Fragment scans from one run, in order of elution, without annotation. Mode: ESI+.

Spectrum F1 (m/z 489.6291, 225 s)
strong (>30%): 89.0615 102.0696 124.0830 133.0856 177.1113
medium (5-30%): 80.0561 155.0992 164.1051 166.0962 188.0986 189.0575 199.1225 200.1273 210.1159 212.1345 221.1379 232.1318 265.1666 276.1766 287.1829 325.1278 349.1812 353.2167 353.8362 378.2352 441.2666 451.9094 473.0550

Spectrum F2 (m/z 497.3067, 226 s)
strong (>30%): 89.0608 133.0861 146.0950 177.1120 215.1315 221.1384 232.1286
medium (5-30%): 87.0456 90.0633 102.0683 117.0867 124.0789 134.0867 144.0796 155.0964 166.0665 166.0927 168.0580 168.1066 190.0932 210.1180 226.1082 254.1462 280.1634 463.7576 479.2279 491.2778 491.9529

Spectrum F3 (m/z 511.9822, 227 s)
strong (>30%): 89.0610 133.0857 177.1130
medium (5-30%): 87.0440 102.0691 113.0649 124.0820 129.0593 144.0782 146.0919 164.1100 166.0892 188.1054 199.1255 210.1160 213.7948 215.1326 221.1363 222.1408 243.1527 276.1529 303.1827 327.2015 453.0813 479.2834 480.2839 497.2940 505.9562

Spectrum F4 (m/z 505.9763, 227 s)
strong (>30%): 80.0548 89.0611 102.0692 124.0813 133.0876 155.1008 177.1111
medium (5-30%): 87.0472 132.8545 135.1025 144.0758 146.0939 183.1089 188.1104 210.1156 221.1356 232.1319 243.1523 300.1842 305.1596 316.1981 331.1718 348.1209 364.2147 468.2538 496.4930 503.2356 504.2689

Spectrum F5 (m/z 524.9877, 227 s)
strong (>30%): 89.0616 133.0850 166.0918 188.1046
medium (5-30%): 102.0677 104.9921 131.0586 144.0794 152.0646 175.0990 177.1099 207.7948 210.1138 215.0742 219.1106 232.1328 254.1328 263.1388 265.1432 265.1617 276.1529 377.2480 392.1841 392.2554 415.0564 484.1888 511.6505 522.9441

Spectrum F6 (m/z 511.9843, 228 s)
strong (>30%): 89.0606 133.0876 215.1275
medium (5-30%): 102.0681 103.0399 121.0841 124.0818 131.0618 144.0777 155.1002 166.0890 173.1082 175.0960 177.1135 199.1213 210.1195 221.1387 232.1292 234.1232 265.1646 307.1731 313.1452 426.0622 437.2260 481.2517 483.2820 489.5163 497.2950

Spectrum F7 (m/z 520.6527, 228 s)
strong (>30%): 89.0610 124.0816 133.0872 155.0993 177.1118
medium (5-30%): 80.0559 87.0458 102.0689 131.0721 134.0885 144.0815 146.0927 164.1033 166.0910 171.1188 175.0988 178.1160 199.1280 205.1221 221.1413 232.1273 265.1714 271.1840 283.1763 482.2666 500.2705 518.2521 518.2918

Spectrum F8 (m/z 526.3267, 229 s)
strong (>30%): 80.0564 89.0613 133.0867 177.1137
medium (5-30%): 102.0730 103.0406 117.0890 129.0577 146.0939 155.0953 168.1085 175.0962 178.1157 188.1061 190.1226 199.1230 200.1304 210.1160 215.1300 221.1414 243.1514 271.1500 276.1656 313.1014 346.1600 505.9557 518.9703 520.9534

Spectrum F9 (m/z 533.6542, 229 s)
strong (>30%): 89.0607 133.0868 144.0780 166.0921 177.1151 188.1055
medium (5-30%): 74.8834 91.0281 102.0692 115.0745 136.9786 142.0948 155.0994 168.1071 178.1168 204.2562 211.1024 219.1071 221.1358 232.1340 233.0750 261.1627 264.1345 265.1696 350.1552 400.1466 437.2268 486.0056

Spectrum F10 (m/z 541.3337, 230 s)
strong (>30%): 89.0611 133.0879 155.0984 166.0892 177.1122 199.1269 215.1293 221.1387
medium (5-30%): 87.0454 124.0834 134.0942 146.0983 168.1078 189.0456 213.7987 219.1171 242.8558 251.0550 254.1443 259.1611 265.1654 298.1741 309.1933 348.2169 481.2555 523.3150 533.9974 537.3374

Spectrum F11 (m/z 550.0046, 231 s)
strong (>30%): 89.0607 133.0885 155.0999 177.1136
medium (5-30%): 80.0580 87.0460 102.0701 117.0905 124.0831 144.0799 146.0943 155.0801 163.1056 166.0913 168.1028 175.0049 188.0989 199.1259 208.1337 210.1242 221.1386 224.1342 233.0629 243.1219 243.1441 391.1997 419.6526 428.2829

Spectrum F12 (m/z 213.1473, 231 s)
strong (>30%): 213.1459
medium (5-30%): 107.0868 125.9847 135.9667 137.0513 167.0091 172.9628
weak (<5%): 191.0372

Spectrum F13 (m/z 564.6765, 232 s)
strong (>30%): 89.0603 133.0873 155.0986 177.1105
medium (5-30%): 80.0555 87.0454 102.0676 124.0792 146.0948 161.1190 164.0948 166.0896 188.1003 190.1178 198.0993 199.1250 221.1394 229.8092 230.1497 232.1354 243.1538 276.1537 280.1767 307.0387 317.7153 561.2428 561.9453 562.2957

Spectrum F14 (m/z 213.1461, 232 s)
strong (>30%): 213.1488
medium (5-30%): 113.0778 116.9674 117.0527 143.9722 143.9930 151.0406 151.0973 179.1089 190.9754 195.1431 200.0916 201.1054
weak (<5%): 159.0558

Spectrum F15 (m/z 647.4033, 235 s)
strong (>30%): 215.1274 259.1559 647.4043
medium (5-30%): 89.0607 130.9294 133.0848 171.0311 177.1131 189.1696 216.1317 238.1409 267.1469 347.2028 384.0960 391.2245 406.2365 489.0622 543.7244 548.1536 592.9413 606.5272 611.3591 629.3555 630.3748 633.3499 643.3391 644.0104 645.0483

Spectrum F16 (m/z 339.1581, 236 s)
strong (>30%): 339.1589
medium (5-30%): 131.0507 144.0946 146.0624 149.1138 157.0168 166.9450 173.0571 189.0543 196.2080 221.1033 221.1423 225.0660 230.0361 243.9903 253.8691 257.2156 265.0667 265.1654 274.9990 277.1216 279.1693 290.7589 308.1641 309.1103 321.0838 323.3645 337.2269

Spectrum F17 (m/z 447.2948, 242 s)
strong (>30%): 428.3148 447.2934
medium (5-30%): 429.3211 430.3297
weak (<5%): 121.1045 124.0799 133.1004 140.1069 148.1195 149.0275 159.1156 161.1323 192.1360 213.1624 227.0789 233.0351 253.2038 307.0510 359.1938 365.7288 370.1635 385.0854 389.2017 393.2820 429.0626 431.3341 439.8053 443.1920

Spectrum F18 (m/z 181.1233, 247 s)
strong (>30%): 181.1236
medium (5-30%): 97.9696 121.0673 129.9839 135.1177 141.9594 146.0443 159.9721 162.9754 167.9721 172.9366

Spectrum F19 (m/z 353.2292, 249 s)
strong (>30%): 353.2324
medium (5-30%): 101.0584 110.0722 121.1020 135.1094 138.9907 143.1181 158.9800 167.1415 195.0677 267.0930 269.0392 283.2012 287.1150 289.1125 291.1493 293.1307 294.1335 295.1072 299.2136 305.1252 329.8500 335.2234 340.1577

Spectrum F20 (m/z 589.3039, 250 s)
strong (>30%): 299.1425 334.1935 346.1962 464.2181 465.2231 466.2284 589.3111
medium (5-30%): 199.1352 211.1204 255.1079 273.1276 275.1541 287.1392 301.1455 307.0722 316.1622 327.2027 332.1797 333.1848 335.1864 344.1750 348.2078 392.1891 406.2229 421.2311 423.0090 467.2418 586.3847

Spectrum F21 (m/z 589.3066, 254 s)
strong (>30%): 392.2023 464.2223 465.2233 466.2365 589.3026
medium (5-30%): 132.0816 198.1239 201.1717 261.1334 299.1390 300.1409 301.1565 307.1752 333.1601 334.1860 346.1924 348.2097 354.1143 357.2002 358.9559 362.2605 406.2118 407.2126 456.3517 467.2380 474.3416 524.2770 578.8252

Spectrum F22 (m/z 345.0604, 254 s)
strong (>30%): 330.0398 345.0634
medium (5-30%): 90.9409 91.0522 95.0501 133.1016 138.0254 164.0070 173.1272 186.9276 211.1291 220.0007 223.1329 233.1347 245.1558 255.0317 255.1472 271.0316 272.0260 272.0475 273.0395 300.2003 302.0377 313.0359 331.0337 332.1189 336.7199 343.1875

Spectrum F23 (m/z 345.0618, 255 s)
strong (>30%): 330.0346 345.0630
medium (5-30%): 95.0479 119.0911 177.1120 188.0486 205.0720 205.1193 206.1097 217.0611 301.0296 329.0273 331.0436
weak (<5%): 131.0846 142.9534 227.0393 227.1682 230.0591 246.0473 247.0897 262.0358 263.1935 273.0351 284.0337 289.1098 297.1135 311.1424 313.0471

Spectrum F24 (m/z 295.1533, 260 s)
strong (>30%): 295.1543
medium (5-30%): 95.0841 101.0653 107.0893 153.1272 170.9417 216.1285 235.1331
weak (<5%): 99.0818 135.1154 168.1749 173.0996 183.7943 197.8979 213.1477 214.9253 229.0376 231.1725 232.1680 234.1115 236.1439 244.8997 253.1029 273.0782 274.1198 276.9958 285.8929 293.1140

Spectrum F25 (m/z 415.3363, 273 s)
strong (>30%): 121.1031 135.1159 138.0942 148.1213 176.0313 177.0785 177.1307 191.1752 196.1762 208.9569 214.1839 227.1205 229.1980 253.1984 271.2043 273.2297 326.9013 334.0988 361.2520 372.9877 373.1372 383.2687 387.6684 389.0310 390.0783 390.9933 413.1327 413.7486

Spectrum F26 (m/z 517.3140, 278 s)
strong (>30%): 171.1169 480.2921 481.2988 498.3030 517.3165
medium (5-30%): 128.0821 131.0869 141.0131 158.9133 189.1338 205.0955 247.1350 248.1844 262.1585 286.1753 296.0397 316.2977 385.2582 386.8745 431.9887 445.1174 448.6625 453.7481 487.1876 488.6918 499.3066 513.8204 514.2928

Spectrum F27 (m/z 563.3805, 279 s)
strong (>30%): 563.3791
medium (5-30%): 89.0610 117.0785 133.0859 146.0962 163.0347 187.1528 222.1186 227.0705 231.1380 234.1770 251.0802 265.1670 286.1854 315.2054 343.2957 383.2482 393.2184 439.1909 480.0816 499.0525 511.3852 517.0512 542.1300 545.7629 560.3193 561.3082 561.3306

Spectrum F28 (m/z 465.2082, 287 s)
strong (>30%): 465.2125
medium (5-30%): 83.0109 130.0951 145.1021 147.1171 175.1150 195.1796 203.1118 204.1439 214.9328 225.1177 236.1955 277.1170 289.1306 332.8475 354.9208 355.1567 357.1179 373.1420 383.2416 385.2210 405.1772 407.2000 407.2317 435.0939 435.1954 439.0249 445.3122

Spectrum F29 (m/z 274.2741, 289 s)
strong (>30%): 274.2756
medium (5-30%): 88.0769 93.0763 109.1018 115.9536 129.0731 153.1270 171.1396 185.0285 204.0096 218.0869 230.2057 231.1842 238.2494 247.0865 256.2628 259.0389

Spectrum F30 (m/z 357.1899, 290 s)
strong (>30%): 357.1855
medium (5-30%): 109.1032 119.0838 131.0904 148.1257 179.1440 185.0227 195.1166 215.0765 225.1588 230.9811 246.1113 247.9361 249.0812 275.0685 285.1822 297.2395 311.2562 329.0474 329.2527 331.1657 333.1061 339.2652 346.2440 355.1361 355.2031 355.2511
weak (<5%): 315.8387

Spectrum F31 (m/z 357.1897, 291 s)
strong (>30%): 357.1897
medium (5-30%): 90.9789 119.0867 151.1134 185.9489 255.1617 275.2428 312.1179 337.2595 355.2563
weak (<5%): 103.0412 132.0596 216.0989 224.0749 309.2603 313.1167 321.2184 340.1938 355.2132 355.2952

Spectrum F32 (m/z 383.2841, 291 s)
strong (>30%): 171.1391
medium (5-30%): 172.1415 365.2526
weak (<5%): 366.2589 381.1939

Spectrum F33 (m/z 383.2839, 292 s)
strong (>30%): 171.1386
medium (5-30%): 172.1428 365.2523
weak (<5%): 173.1496 366.2570 381.1764

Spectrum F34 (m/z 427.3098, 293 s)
strong (>30%): 171.1390
medium (5-30%): 172.1438 409.2821
weak (<5%): 410.2822

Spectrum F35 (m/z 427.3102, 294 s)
strong (>30%): 171.1390
medium (5-30%): 172.1423 409.2791 410.2854
weak (<5%): 89.0612 133.0869

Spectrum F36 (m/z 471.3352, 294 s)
strong (>30%): 171.1386
medium (5-30%): 172.1415 453.3044
weak (<5%): 89.0596 133.0875 454.3105 469.2021 471.3376

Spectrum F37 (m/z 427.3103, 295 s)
strong (>30%): 171.1389
medium (5-30%): 172.1416 409.2820 410.2882
weak (<5%): 89.0604 127.1127 133.0879 177.1122

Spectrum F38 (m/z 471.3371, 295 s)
strong (>30%): 171.1387
medium (5-30%): 172.1433 453.3049 454.3083
weak (<5%): 89.0616 133.0863 471.3362

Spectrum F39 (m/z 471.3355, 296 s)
strong (>30%): 171.1388
medium (5-30%): 172.1416 453.3073
weak (<5%): 89.0616 133.0874 177.1150 454.3141 471.3388

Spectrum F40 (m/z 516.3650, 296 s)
strong (>30%): 171.1391
medium (5-30%): 172.1424 497.3319 514.3593
weak (<5%): 89.0605 133.0865 498.3408

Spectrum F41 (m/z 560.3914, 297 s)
strong (>30%): 171.1388 558.3848
medium (5-30%): 89.0606 133.0869 172.1423 541.3586 542.3611
weak (<5%): 177.1139 303.2166 560.3917

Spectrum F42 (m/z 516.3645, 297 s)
strong (>30%): 171.1390
medium (5-30%): 133.0877 172.1414 497.3318 514.3580
weak (<5%): 89.0602 177.1136 498.3394

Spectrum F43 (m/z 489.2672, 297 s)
strong (>30%): 489.2698
medium (5-30%): 305.1581 319.1389 431.2603
weak (<5%): 121.0541 169.8279 171.1383 199.1569 221.0596 235.0950 277.2109 288.9836 297.2047 313.1884 327.2060 341.1720 345.1494 346.1509 353.0209 354.2611 383.2966 400.9963 403.1403 428.3096 430.2164 445.1362 486.3271 487.2929

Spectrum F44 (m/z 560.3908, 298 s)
strong (>30%): 171.1391 558.3843
medium (5-30%): 89.0602 172.1425 541.3586 542.3611
weak (<5%): 133.0868 177.1136 560.3867

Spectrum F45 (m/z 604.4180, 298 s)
strong (>30%): 171.1391 602.4116
medium (5-30%): 89.0611 133.0862 172.1432 585.3845
weak (<5%): 177.1133 586.3915 604.4172

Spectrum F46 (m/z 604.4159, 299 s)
strong (>30%): 171.1391 602.4109
medium (5-30%): 133.0868 172.1420 585.3848 586.3839
weak (<5%): 89.0606 177.1145 604.4128

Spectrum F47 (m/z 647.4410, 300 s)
strong (>30%): 171.1390
medium (5-30%): 133.0875 172.1425 629.4138 647.4409
weak (<5%): 89.0622 177.1124 630.4119

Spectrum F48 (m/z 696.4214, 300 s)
strong (>30%): 696.4222
weak (<5%): 133.0877 171.1381 172.1419 173.1440 551.3022 675.2734 693.2695 693.4650

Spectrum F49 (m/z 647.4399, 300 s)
strong (>30%): 171.1390
medium (5-30%): 133.0865 172.1430 629.4124 647.4413
weak (<5%): 89.0596 303.2163 630.4125

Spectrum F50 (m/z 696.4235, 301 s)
strong (>30%): 696.4241
weak (<5%): 171.1385 172.1438 551.3043 675.2698 676.4461 692.4725 693.2701 693.4665

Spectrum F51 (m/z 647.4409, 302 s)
strong (>30%): 171.1393
medium (5-30%): 89.0610 133.0864 172.1408 629.4046 630.4101 647.4384
weak (<5%): 215.1637

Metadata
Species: Homo sapiens
Acquired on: maXis
Study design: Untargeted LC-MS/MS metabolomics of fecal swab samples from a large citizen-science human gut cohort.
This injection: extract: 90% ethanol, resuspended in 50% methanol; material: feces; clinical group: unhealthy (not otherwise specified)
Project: AmericanGut3K dataset
Accession: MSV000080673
